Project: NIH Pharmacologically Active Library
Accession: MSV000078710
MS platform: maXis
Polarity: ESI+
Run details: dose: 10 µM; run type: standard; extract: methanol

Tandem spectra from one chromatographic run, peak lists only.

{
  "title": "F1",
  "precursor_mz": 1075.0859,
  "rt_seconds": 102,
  "mzs": [154.090,837.082,796.678,875.044,156.099,927.921,659.930,922.007,659.890,159.087,142.856,574.289,612.766,943.973],
  "intensities": [100,43,34,31,27,26,23,23,22,20,19,18,17,17]
}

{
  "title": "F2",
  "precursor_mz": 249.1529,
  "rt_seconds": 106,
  "mzs": [136.069,158.962,67.446,230.874],
  "intensities": [100,39,33,5]
}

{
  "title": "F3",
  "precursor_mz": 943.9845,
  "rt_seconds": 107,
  "mzs": [340.370,565.958,218.087,656.754,488.829,745.727,620.224,277.723,534.797,780.658,738.910,938.348,345.742,263.731],
  "intensities": [100,90,88,88,82,74,60,56,48,48,44,38,16,10]
}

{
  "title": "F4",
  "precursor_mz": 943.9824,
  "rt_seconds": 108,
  "mzs": [943.994,404.489,680.713,472.864,582.835,220.978,720.597,817.634,806.675,457.896,406.858,860.602,458.122,907.985],
  "intensities": [100,50,38,35,34,32,30,30,29,27,24,23,20,20]
}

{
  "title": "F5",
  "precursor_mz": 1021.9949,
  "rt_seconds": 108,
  "mzs": [943.964,944.005,945.012,556.776,718.099,719.764,561.737,714.923,944.364,866.938,681.700,750.349,281.170,877.578],
  "intensities": [100,60,35,29,29,24,23,16,16,15,12,9,7,7]
}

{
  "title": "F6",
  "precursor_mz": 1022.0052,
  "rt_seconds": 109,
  "mzs": [943.998,187.056,107.967,365.099,944.989,877.997,797.898,945.992,978.057,751.184,859.739,731.022,883.644,978.941],
  "intensities": [100,45,36,35,35,34,30,29,28,27,27,26,26,26]
}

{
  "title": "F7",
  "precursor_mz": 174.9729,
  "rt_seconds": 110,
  "mzs": [156.958,116.976,138.964,157.959,120.956,157.080,138.944,158.957,174.974,159.821],
  "intensities": [100,67,63,53,51,49,45,44,33,25]
}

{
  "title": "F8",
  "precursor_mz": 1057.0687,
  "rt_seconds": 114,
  "mzs": [943.996,136.074,944.952,944.974,944.995,97.991,652.751,413.271,138.047,321.926,821.961,943.631,605.693,946.006],
  "intensities": [100,32,32,30,23,17,16,16,15,15,15,14,13,13]
}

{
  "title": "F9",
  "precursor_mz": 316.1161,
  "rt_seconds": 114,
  "mzs": [260.055,135.081,216.064,105.071,316.119,195.103,141.024,217.035,228.885,139.052,163.112,219.022,146.072,107.048],
  "intensities": [100,42,41,40,40,38,35,35,35,34,32,32,30,29]
}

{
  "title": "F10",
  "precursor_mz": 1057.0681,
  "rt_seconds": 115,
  "mzs": [944.007,136.071,534.245,137.071,136.099,945.005,643.807,500.347,944.200,620.820,1006.086,547.805,699.684,845.564],
  "intensities": [100,82,54,48,46,46,45,39,37,35,35,29,28,28]
}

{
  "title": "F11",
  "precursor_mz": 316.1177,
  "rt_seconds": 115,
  "mzs": [260.054,107.048,182.022,197.052,168.080,131.940,123.075,105.043,135.079,300.110,232.052,126.011,129.061,142.028],
  "intensities": [100,94,63,58,56,55,49,47,47,47,46,43,43,43]
}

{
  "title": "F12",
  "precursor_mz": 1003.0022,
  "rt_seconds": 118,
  "mzs": [944.984,454.470,452.308,538.771,724.455,157.078,568.746,538.005,943.972,867.284,943.508,734.001,847.654,590.703],
  "intensities": [100,63,56,53,53,42,42,41,41,38,38,37,36,34]
}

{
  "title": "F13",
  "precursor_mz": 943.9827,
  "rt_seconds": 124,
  "mzs": [943.996,189.046,537.899,167.037,893.707,54.069,558.755,424.777,507.495,903.091,632.743,901.985,595.964,821.954],
  "intensities": [100,32,28,27,26,22,20,19,19,16,13,13,12,12]
}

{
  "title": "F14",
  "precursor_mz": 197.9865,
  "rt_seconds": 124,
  "mzs": [174.974,176.982,157.967,120.955,156.973,122.942,116.971,158.957,123.897,138.949,156.955],
  "intensities": [100,71,65,52,46,42,41,41,37,30,17]
}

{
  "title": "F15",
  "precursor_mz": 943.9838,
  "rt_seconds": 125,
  "mzs": [943.990,808.174,741.012,873.008,634.688,441.541,105.000,500.854,709.728,901.962,432.391,605.967,758.840,778.297],
  "intensities": [100,27,25,24,24,21,18,17,15,14,13,13,13,11]
}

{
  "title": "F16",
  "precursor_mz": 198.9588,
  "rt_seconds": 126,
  "mzs": [156.962,138.952,139.955,120.951,134.947,116.993,169.073,126.051,125.937,174.977,175.958,121.953,135.959],
  "intensities": [100,89,62,60,56,54,48,47,46,46,43,39,33]
}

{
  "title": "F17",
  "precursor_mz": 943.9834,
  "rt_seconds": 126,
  "mzs": [943.991,336.982,506.581,498.003,107.968,465.346,129.988,403.205,502.771,773.739,723.994,702.667,788.854,141.956],
  "intensities": [100,36,34,33,32,31,31,29,29,29,28,28,28,27]
}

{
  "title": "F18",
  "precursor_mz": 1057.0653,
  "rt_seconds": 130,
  "mzs": [943.991,136.073,945.006,114.102,753.739,738.694,708.705,72.991,443.031,949.816,721.495,1033.850,1047.031,946.721],
  "intensities": [100,39,18,18,15,15,12,12,11,10,10,9,9,9]
}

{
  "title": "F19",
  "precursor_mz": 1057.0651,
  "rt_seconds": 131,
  "mzs": [136.073,943.995,945.000,872.967,944.199,487.070,871.550,61.999,848.598,878.622,936.021,849.863,944.119,565.953],
  "intensities": [100,39,33,19,17,17,15,14,14,14,14,13,13,13]
}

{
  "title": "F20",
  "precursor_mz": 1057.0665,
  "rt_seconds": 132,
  "mzs": [943.996,136.073,944.060,944.983,76.063,154.081,863.688,117.884,654.888,1013.352,748.611,782.834,943.783,46.922],
  "intensities": [100,52,36,34,29,26,19,18,15,15,14,14,14,13]
}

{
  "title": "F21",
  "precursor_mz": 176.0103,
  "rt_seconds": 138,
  "mzs": [138.959,156.981,72.089,140.949,138.950,156.953,144.967,161.051,137.967,123.948,116.928,139.019],
  "intensities": [100,51,50,49,44,40,39,38,37,33,21,15]
}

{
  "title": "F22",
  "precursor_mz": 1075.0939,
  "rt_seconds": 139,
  "mzs": [154.095,892.833,987.079,157.084,956.662,979.994,922.020,447.854,205.084,872.527,156.851,277.173,607.722,980.985],
  "intensities": [100,54,50,48,48,42,39,38,37,36,34,33,33,32]
}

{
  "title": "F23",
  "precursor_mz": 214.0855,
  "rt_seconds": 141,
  "mzs": [136.072,175.972,156.980,183.817],
  "intensities": [100,36,29,6]
}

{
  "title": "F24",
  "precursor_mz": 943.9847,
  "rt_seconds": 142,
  "mzs": [943.992,404.998,739.214,570.219,822.058,470.819,659.681,434.294,777.742,696.020,846.276,355.984,841.864,736.641],
  "intensities": [100,17,16,14,12,11,11,10,10,9,8,8,7,7]
}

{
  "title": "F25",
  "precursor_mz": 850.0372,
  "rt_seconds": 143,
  "mzs": [807.992,427.024,429.838,809.008,675.976,525.974,563.973,240.110,500.980,699.690,483.817,812.856,615.757,660.842],
  "intensities": [100,51,35,34,33,32,32,29,28,28,26,26,23,22]
}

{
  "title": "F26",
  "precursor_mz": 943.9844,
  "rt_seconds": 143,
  "mzs": [133.978,844.661,551.940,139.014,535.750,646.774,619.734,695.788,590.878,600.833,657.979,825.285,920.793,650.434],
  "intensities": [100,98,93,91,91,86,84,81,79,79,79,74,70,67]
}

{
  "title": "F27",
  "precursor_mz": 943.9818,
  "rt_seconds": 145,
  "mzs": [943.994,433.472,667.690,585.365,107.964,685.588,659.752,729.951,554.225,570.751,754.685,509.983,704.684,736.954],
  "intensities": [100,24,23,19,18,18,17,17,15,15,15,13,13,11]
}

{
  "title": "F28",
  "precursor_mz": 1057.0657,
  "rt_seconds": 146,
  "mzs": [943.998,944.988,136.072,108.014,107.964,137.078,132.984,666.071,943.811,779.764,945.993,914.680,676.602,134.998],
  "intensities": [100,81,59,47,42,34,30,30,30,29,29,28,27,26]
}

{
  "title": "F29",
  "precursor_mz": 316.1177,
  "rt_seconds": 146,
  "mzs": [154.016,160.118,197.085,105.068,258.065,155.019,159.062,316.115,261.058,189.002,269.206,278.896,120.083,126.011],
  "intensities": [100,60,57,55,49,47,47,46,45,43,43,43,42,42]
}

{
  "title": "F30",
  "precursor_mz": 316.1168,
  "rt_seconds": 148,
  "mzs": [260.056,261.065,287.916,123.081,135.079,196.075,105.068,156.004,180.077,154.014,127.021,272.054,286.071,286.860],
  "intensities": [100,82,62,59,56,55,49,49,48,43,42,42,42,42]
}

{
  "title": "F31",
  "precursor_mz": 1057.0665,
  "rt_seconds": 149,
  "mzs": [943.995,136.072,944.989,137.073,135.003,946.059,949.239,944.083,581.308,947.039,400.819,616.596,801.331,942.225],
  "intensities": [100,71,51,39,36,35,31,30,26,26,26,25,24,24]
}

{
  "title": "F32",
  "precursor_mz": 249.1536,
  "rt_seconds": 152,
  "mzs": [136.070,194.912,128.048,48.004,124.053,135.142,183.778],
  "intensities": [100,44,30,27,24,4,4]
}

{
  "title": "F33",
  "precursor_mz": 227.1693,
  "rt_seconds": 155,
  "mzs": [114.089,114.957,113.067,138.961,156.968,116.950,115.093,96.079,144.895,144.096,184.961,129.895,157.974,157.190],
  "intensities": [100,22,21,20,20,19,18,17,15,14,14,11,10,6]
}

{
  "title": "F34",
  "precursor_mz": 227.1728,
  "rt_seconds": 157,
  "mzs": [114.089,138.965,129.895,107.083,115.096,156.973,176.974,97.065,141.068,174.986,120.950,188.059,116.091,184.966],
  "intensities": [100,21,17,16,16,16,16,15,15,14,14,12,10,10]
}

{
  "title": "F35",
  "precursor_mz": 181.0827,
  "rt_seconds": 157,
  "mzs": [97.967,134.943,126.960,86.971,113.967,136.071],
  "intensities": [100,47,42,39,36,32]
}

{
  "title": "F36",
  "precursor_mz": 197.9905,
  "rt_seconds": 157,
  "mzs": [120.955,174.970,136.078,188.065,150.951,105.033,161.092,156.973,175.186,156.956],
  "intensities": [100,86,54,53,51,50,47,40,22,11]
}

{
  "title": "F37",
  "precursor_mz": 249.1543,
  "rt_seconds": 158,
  "mzs": [136.073,198.937,137.077,205.155,136.038,236.990,118.960,103.999,213.855],
  "intensities": [100,22,18,18,17,15,11,5,2]
}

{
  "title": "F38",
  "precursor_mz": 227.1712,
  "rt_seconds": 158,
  "mzs": [114.090,115.090,74.925,196.005,145.925,183.933,94.071,116.095,110.097,97.063,100.957,186.015,166.957,104.956],
  "intensities": [100,20,14,13,12,12,12,11,11,11,11,10,9,8]
}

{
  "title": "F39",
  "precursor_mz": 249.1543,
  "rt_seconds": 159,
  "mzs": [136.072,137.078,238.909,168.011,222.831,83.035,154.078,71.969,85.991,134.938,229.111,138.975,136.106,136.164],
  "intensities": [100,19,12,12,12,10,10,9,9,9,9,6,6,6]
}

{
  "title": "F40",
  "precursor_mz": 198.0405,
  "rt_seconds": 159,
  "mzs": [156.962,174.971,116.969,180.088,168.920],
  "intensities": [100,65,52,41,18]
}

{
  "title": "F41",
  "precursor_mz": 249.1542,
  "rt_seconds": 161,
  "mzs": [136.073,51.994,189.057,90.863,101.095,115.157,137.018,153.038,154.079,137.073,136.171,136.938,136.036],
  "intensities": [100,14,14,14,13,13,12,11,8,7,6,4,4]
}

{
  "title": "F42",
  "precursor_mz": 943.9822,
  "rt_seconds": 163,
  "mzs": [402.414,368.939,711.289,833.109,836.818,722.678,441.311,846.722,634.107,569.829,197.069,803.079,922.026,810.151],
  "intensities": [100,67,62,61,61,59,57,56,54,52,48,46,44,43]
}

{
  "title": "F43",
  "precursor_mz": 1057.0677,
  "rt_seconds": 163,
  "mzs": [136.073,943.997,944.992,504.992,670.738,945.068,945.117,573.012,901.729,590.235,660.719,794.467,971.476,775.634],
  "intensities": [100,93,21,19,19,18,17,15,15,15,15,15,15,14]
}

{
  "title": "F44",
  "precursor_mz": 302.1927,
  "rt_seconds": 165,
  "mzs": [102.091,123.115,57.943,142.001,174.894,104.097,210.097,228.973,128.111,170.019,124.123,133.076,255.015,102.112],
  "intensities": [100,57,21,18,18,17,17,17,15,15,14,14,14,13]
}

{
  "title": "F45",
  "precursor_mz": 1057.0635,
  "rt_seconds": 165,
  "mzs": [136.074,943.982,945.002,173.072,944.962,107.925,833.999,810.979,943.845,392.270,543.027,902.991,945.999,135.000],
  "intensities": [100,81,52,38,37,37,29,28,27,23,23,23,23,23]
}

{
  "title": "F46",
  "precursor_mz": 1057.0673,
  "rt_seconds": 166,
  "mzs": [944.001,136.070,945.000,140.065,534.107,145.034,136.034,398.928,862.905,114.096,300.330,647.660,872.538,188.786],
  "intensities": [100,87,48,28,28,26,24,24,22,22,21,20,20,19]
}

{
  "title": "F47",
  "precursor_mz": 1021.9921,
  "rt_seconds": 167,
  "mzs": [944.007,774.193,769.139,944.976,133.980,612.762,637.770,714.753,780.803,619.828,769.680,891.935,927.018,622.919],
  "intensities": [100,57,51,51,47,43,32,32,31,29,29,29,28,27]
}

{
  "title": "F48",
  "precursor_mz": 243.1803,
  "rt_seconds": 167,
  "mzs": [145.048,102.092,202.107,123.116,99.048,114.107,166.965,60.031,101.021,221.004,65.027,66.903,122.977,184.165],
  "intensities": [100,93,53,41,34,32,32,26,25,25,25,24,22,21]
}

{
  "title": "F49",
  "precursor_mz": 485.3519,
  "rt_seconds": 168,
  "mzs": [485.345,359.107,385.256,284.206,202.110,184.169,203.110,386.253,405.723,123.130,185.174,102.091,360.859,145.049],
  "intensities": [100,67,58,56,50,48,48,48,47,46,46,45,45,41]
}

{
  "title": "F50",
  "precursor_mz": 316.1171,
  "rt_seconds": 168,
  "mzs": [123.092,190.111,316.120,193.940,286.081,133.067,168.067,195.098,260.057,142.025,105.043,195.768,108.065,195.067],
  "intensities": [100,66,52,41,38,37,37,36,36,35,35,35,33,33]
}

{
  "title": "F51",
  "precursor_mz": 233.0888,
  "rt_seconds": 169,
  "mzs": [119.049,95.059,233.092,97.026,147.042,136.120,198.922,86.948,102.094,208.935,197.082,142.051,215.079,165.057],
  "intensities": [100,95,82,65,49,44,42,41,41,37,36,35,35,33]
}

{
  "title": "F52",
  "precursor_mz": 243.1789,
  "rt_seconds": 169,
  "mzs": [102.090,128.104,145.052,124.123,116.905,203.127,95.087,202.107,234.953,147.149,133.980,136.852],
  "intensities": [100,65,61,42,37,34,32,28,22,20,9,4]
}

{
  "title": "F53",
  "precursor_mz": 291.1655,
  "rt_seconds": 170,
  "mzs": [162.054,231.110,174.053,201.059,244.119,175.061,230.102,176.072,198.053,158.058,214.083,186.091,144.053,202.077],
  "intensities": [100,60,55,41,37,37,34,32,28,27,26,25,22,21]
}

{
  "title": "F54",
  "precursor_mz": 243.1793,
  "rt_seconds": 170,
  "mzs": [102.091,123.117,124.119,226.162,184.163,128.107,152.934,121.099,200.937,101.021,130.160,220.903,238.877,140.066],
  "intensities": [100,44,22,12,12,11,11,9,9,9,9,8,8,7]
}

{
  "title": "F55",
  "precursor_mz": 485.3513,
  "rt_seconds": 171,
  "mzs": [102.089,302.191,485.351,103.094,267.057,224.903,150.070,155.006,123.121,303.177,187.064,116.105,234.861,477.941],
  "intensities": [100,50,30,24,21,19,18,18,17,17,17,16,16,16]
}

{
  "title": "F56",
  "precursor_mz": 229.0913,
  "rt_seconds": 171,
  "mzs": [161.059,121.944,114.092,118.967,118.044,122.960,115.053,93.068,151.035,145.132,119.051,130.997,183.097,59.059],
  "intensities": [100,26,24,23,22,22,21,20,19,16,16,16,15,14]
}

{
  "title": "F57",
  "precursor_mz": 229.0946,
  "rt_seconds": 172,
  "mzs": [115.054,161.059,116.056,171.105,162.063,114.105,140.924,148.073,197.110,119.045,105.068,135.941,133.074,162.003],
  "intensities": [100,60,34,32,30,28,28,25,25,23,23,23,22,21]
}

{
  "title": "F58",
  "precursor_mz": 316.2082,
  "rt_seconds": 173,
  "mzs": [159.063,216.120,99.043,123.114,102.091,176.092,115.041,316.211,65.002,169.106,113.858,117.942,167.027,154.020],
  "intensities": [100,72,33,22,21,21,17,17,15,15,14,14,14,13]
}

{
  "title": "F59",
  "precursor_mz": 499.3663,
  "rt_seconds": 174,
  "mzs": [116.106,202.124,382.250,162.074,358.870,142.122,184.172,399.278,378.942,401.281,388.306,123.125,242.922,202.926],
  "intensities": [100,29,28,27,27,24,24,24,23,22,21,20,20,20]
}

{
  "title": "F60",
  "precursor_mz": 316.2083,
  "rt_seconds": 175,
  "mzs": [123.114,116.106,159.063,216.116,115.039,99.043,102.089,217.123,108.092,71.881,105.045,316.212,115.008,144.065],
  "intensities": [100,76,68,65,48,41,39,33,28,28,28,28,27,27]
}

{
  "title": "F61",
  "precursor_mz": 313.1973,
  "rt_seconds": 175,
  "mzs": [121.075,116.104,215.900,105.041,123.083,195.106,228.903,99.048,216.126,218.120,102.088,102.102,142.118,123.112],
  "intensities": [100,50,42,35,30,27,27,26,26,25,25,24,24,24]
}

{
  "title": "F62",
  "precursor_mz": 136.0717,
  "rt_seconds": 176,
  "mzs": [68.621,80.381,106.525,100.146,54.833,114.034],
  "intensities": [100,91,89,80,74,67]
}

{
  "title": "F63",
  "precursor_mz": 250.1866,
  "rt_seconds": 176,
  "mzs": [116.107,102.093,123.115,128.105,157.100,198.932,96.087,151.050,101.893,202.101,79.965,142.125,121.099,167.920],
  "intensities": [100,55,55,27,22,20,19,19,18,18,17,16,16,16]
}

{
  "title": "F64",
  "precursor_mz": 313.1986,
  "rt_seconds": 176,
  "mzs": [121.076,190.109,125.101,175.089,214.041,123.116,124.114,216.942,148.041,260.058,95.083,217.133,300.099,92.041],
  "intensities": [100,25,16,15,14,14,14,13,13,13,12,12,12,12]
}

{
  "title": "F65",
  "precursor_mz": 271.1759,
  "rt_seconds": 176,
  "mzs": [167.072,168.075,182.095,148.126,169.085,122.096,50.066,49.929,102.088,139.057,234.033,116.847,123.054,183.097],
  "intensities": [100,49,30,21,21,20,20,18,17,16,16,15,15,14]
}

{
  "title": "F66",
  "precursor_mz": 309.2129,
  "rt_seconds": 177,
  "mzs": [192.102,136.038,100.115,137.970,286.927,214.983,205.072,121.076,135.033,180.066,233.072,140.979,190.106,224.847],
  "intensities": [100,76,56,48,47,45,43,42,42,41,41,40,37,37]
}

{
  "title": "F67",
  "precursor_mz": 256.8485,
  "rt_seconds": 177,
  "mzs": [145.050,202.107,102.089,99.047,215.941,216.926,228.129,167.907,143.092,188.062,124.121,203.939,144.060,204.110],
  "intensities": [100,98,96,63,57,55,54,52,50,50,48,48,46,46]
}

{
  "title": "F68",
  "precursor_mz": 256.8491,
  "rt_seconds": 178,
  "mzs": [102.091,123.117,145.051,203.112,202.105,68.957,125.134,146.052,95.079,118.070,145.985,96.017,102.110,143.097],
  "intensities": [100,54,40,26,24,20,18,16,15,15,15,15,15,15]
}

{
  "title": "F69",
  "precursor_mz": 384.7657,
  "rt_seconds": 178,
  "mzs": [102.090,202.106,123.114,184.160,87.043,203.115,145.050,128.108,185.174,234.170,166.151,193.140,285.180,221.090],
  "intensities": [100,77,54,51,48,43,38,37,36,36,33,33,32,31]
}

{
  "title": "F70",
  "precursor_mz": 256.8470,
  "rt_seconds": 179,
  "mzs": [123.115,102.090,145.050,124.118,202.108,103.099,184.117,203.110,95.089,52.967,138.968,236.950,128.111,200.870],
  "intensities": [100,76,67,45,33,31,30,27,26,26,25,24,22,20]
}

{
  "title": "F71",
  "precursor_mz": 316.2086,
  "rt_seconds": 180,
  "mzs": [102.091,123.115,115.038,128.108,231.876,95.090,106.006,131.086,316.209,146.055,85.084,122.084,181.989,82.947],
  "intensities": [100,60,28,18,14,13,13,13,13,13,12,12,12,12]
}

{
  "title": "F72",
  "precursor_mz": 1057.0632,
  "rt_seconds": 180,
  "mzs": [943.990,944.070,136.075,481.398,532.603,945.023,695.720,944.969,157.078,799.850,793.008,807.767,943.667,833.803],
  "intensities": [100,54,37,27,27,27,24,24,23,22,20,20,20,18]
}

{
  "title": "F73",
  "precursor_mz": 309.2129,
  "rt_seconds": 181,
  "mzs": [192.100,136.039,100.112,101.079,161.107,236.126,193.107,234.895,307.195,147.081,168.982,201.002,111.078,180.066],
  "intensities": [100,79,77,47,45,41,38,38,38,38,38,38,32,31]
}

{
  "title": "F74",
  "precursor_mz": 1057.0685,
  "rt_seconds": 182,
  "mzs": [136.070,943.995,741.651,140.070,532.852,795.021,505.806,592.897,750.005,759.059,923.434,1053.727,803.011,202.104],
  "intensities": [100,59,23,22,22,19,18,17,16,16,16,16,15,15]
}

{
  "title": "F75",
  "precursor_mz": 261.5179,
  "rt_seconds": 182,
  "mzs": [123.114,202.107,145.043,116.106,117.108,146.052,116.967,105.955,169.101,102.093,117.126,214.945,142.124,170.104],
  "intensities": [100,73,54,53,28,26,26,24,22,21,21,21,20,20]
}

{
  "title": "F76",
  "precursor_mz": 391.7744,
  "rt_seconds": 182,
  "mzs": [128.107,158.871,284.190,202.111,116.107,102.089,302.199,81.076,123.125,140.143,141.083,149.019,142.118,110.092],
  "intensities": [100,57,54,53,52,44,42,39,39,39,39,38,37,36]
}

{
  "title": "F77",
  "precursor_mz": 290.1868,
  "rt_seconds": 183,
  "mzs": [202.107,145.045,102.087,101.021,124.130,174.152,231.085,143.090,198.036,103.094,99.042,126.055,187.105,209.117],
  "intensities": [100,67,20,15,14,14,14,13,13,13,12,12,12,12]
}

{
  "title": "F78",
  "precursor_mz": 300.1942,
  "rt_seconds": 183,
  "mzs": [145.049,202.106,99.045,143.093,123.118,102.093,159.064,245.151,95.082,217.124,115.037,216.125,126.053,170.080],
  "intensities": [100,84,56,53,37,36,32,28,26,21,21,21,20,20]
}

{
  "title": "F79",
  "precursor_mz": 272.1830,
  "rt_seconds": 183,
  "mzs": [98.100,112.959,169.019,270.281,202.102,211.015,255.871,159.135],
  "intensities": [100,87,85,76,70,70,59,11]
}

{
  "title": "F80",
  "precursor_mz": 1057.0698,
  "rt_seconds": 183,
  "mzs": [943.993,136.073,798.644,1047.870,205.087,404.229,404.738,827.792,837.147,846.994,1044.754,395.220,508.927,1053.716],
  "intensities": [100,67,46,45,39,37,35,33,32,32,32,31,31,31]
}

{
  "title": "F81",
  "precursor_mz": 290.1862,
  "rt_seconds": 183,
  "mzs": [202.104,145.045,123.068,143.092,176.146,116.101,187.086,183.108,217.107,146.033,193.077,123.116,198.920,246.134],
  "intensities": [100,74,69,47,47,46,46,37,37,35,35,34,34,34]
}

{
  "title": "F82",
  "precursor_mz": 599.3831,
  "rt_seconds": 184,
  "mzs": [216.119,184.166,217.136,228.121,116.106,284.184,166.158,307.900,302.192,285.182,129.136,367.266,499.319,202.109],
  "intensities": [100,84,68,61,49,49,48,48,47,46,45,45,45,44]
}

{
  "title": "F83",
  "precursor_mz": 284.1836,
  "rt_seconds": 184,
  "mzs": [202.109,145.048,123.117,93.056,228.120,99.993,224.197,124.121,245.155,95.087,255.149,143.092,99.045,105.064],
  "intensities": [100,94,80,29,29,29,25,24,24,23,23,22,21,21]
}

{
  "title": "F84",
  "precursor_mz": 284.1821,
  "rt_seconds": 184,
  "mzs": [202.107,145.050,123.116,99.043,143.095,102.089,156.102,146.051,203.112,245.151,100.113,228.119,183.060,284.185],
  "intensities": [100,70,43,18,17,15,14,12,10,10,9,7,6,5]
}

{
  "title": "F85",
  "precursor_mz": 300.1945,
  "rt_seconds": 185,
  "mzs": [143.090,123.117,202.104,145.049,228.127,99.042,144.099,101.945,102.088,177.960,184.165,242.134,212.916,216.120],
  "intensities": [100,77,74,64,59,50,47,41,41,40,40,37,35,35]
}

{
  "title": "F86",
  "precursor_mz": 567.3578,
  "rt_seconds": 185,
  "mzs": [202.103,485.278,567.362,203.118,367.258,291.925,123.117,268.823,201.906,284.179,110.092,324.214,486.290,128.113],
  "intensities": [100,44,35,28,23,20,19,19,18,18,17,17,17,16]
}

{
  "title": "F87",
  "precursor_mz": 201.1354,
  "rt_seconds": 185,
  "mzs": [131.083,142.947,140.948,154.061,157.962,116.056,120.957,119.032,139.886,132.089,201.135],
  "intensities": [100,55,45,44,44,41,41,39,38,33,30]
}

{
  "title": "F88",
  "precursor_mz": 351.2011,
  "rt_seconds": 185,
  "mzs": [266.120,280.138,253.110,103.094,249.760,202.109,194.112,351.205,226.081,281.137,252.096,247.112,309.152,309.180],
  "intensities": [100,78,72,61,60,59,53,52,46,45,44,43,43,43]
}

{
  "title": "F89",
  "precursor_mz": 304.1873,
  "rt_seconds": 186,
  "mzs": [138.127,145.051,139.129,304.189,152.949,133.035,137.825,224.870,109.090,91.049,137.958,241.175,154.120,123.116],
  "intensities": [100,41,18,15,13,13,13,13,12,11,11,11,11,11]
}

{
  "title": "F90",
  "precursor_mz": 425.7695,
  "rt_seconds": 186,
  "mzs": [202.107,123.113,285.179,184.132,145.046,231.148,124.117,162.077,324.215,120.046,270.183,195.017,57.003,168.902],
  "intensities": [100,51,38,31,27,27,19,19,17,16,14,14,13,12]
}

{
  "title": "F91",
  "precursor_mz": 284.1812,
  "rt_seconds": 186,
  "mzs": [145.049,202.107,123.117,228.119,99.044,143.094,102.089,92.914,59.891,105.873,255.139,101.025,120.852,78.053],
  "intensities": [100,54,48,26,23,22,20,13,13,11,11,11,11,10]
}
